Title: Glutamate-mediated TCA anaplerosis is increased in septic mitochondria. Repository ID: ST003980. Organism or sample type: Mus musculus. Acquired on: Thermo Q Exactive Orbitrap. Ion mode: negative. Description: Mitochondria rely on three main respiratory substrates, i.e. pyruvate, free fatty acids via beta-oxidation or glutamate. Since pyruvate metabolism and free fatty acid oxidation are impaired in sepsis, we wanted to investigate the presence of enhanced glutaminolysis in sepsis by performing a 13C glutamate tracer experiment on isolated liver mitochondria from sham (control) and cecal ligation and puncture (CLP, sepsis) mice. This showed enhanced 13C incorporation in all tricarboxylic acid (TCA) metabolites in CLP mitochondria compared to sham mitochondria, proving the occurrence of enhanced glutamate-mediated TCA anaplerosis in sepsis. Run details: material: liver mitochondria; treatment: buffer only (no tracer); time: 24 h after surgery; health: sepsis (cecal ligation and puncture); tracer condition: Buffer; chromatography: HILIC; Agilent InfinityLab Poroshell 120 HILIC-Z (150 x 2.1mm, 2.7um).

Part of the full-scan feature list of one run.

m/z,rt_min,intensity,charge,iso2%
407.189,30.55,1.4e6,1,-
338.271,30.55,4.0e5,1,-
408.223,30.55,3.9e5,1,-
323.200,30.55,3.4e5,-,-
657.460,30.55,3.2e5,-,-
449.353,30.55,3.1e5,-,-
457.378,30.55,2.8e5,-,-
433.333,30.55,2.5e5,-,-
434.239,30.56,1.4e6,1,-
325.195,30.56,1.0e6,1,-
325.193,30.56,7.8e5,1,-
325.198,30.56,4.0e5,-,-
397.356,30.56,3.5e5,1,22
410.238,30.57,3.6e5,1,-
413.376,30.58,3.3e6,1,5
271.229,30.58,1.8e6,1,-
747.517,30.58,4.1e5,-,-
455.423,30.59,5.9e5,1,-
453.288,30.59,5.3e5,1,-
538.424,30.59,3.9e5,1,-
478.403,30.59,3.3e5,1,-
317.213,30.59,3.1e5,-,-
409.345,30.59,2.1e5,-,-
514.380,30.59,2.1e5,-,-
544.270,30.61,3.1e5,-,-
353.175,30.62,1.2e6,1,14
281.241,30.62,9.5e5,1,-
321.245,30.62,4.7e5,1,-
817.501,30.62,1.8e5,1,-
885.546,30.63,3.3e5,-,-
327.292,30.63,2.6e5,1,-
213.075,30.63,2.0e5,-,-
87.045,30.64,4.5e6,-,-
237.187,30.64,2.1e6,1,-
555.275,30.64,4.3e5,1,-
196.171,30.64,2.2e5,-,-
344.245,30.65,2.2e6,1,-
284.224,30.65,1.6e6,1,-
445.256,30.65,6.1e5,-,-
507.275,30.66,1.3e6,1,-
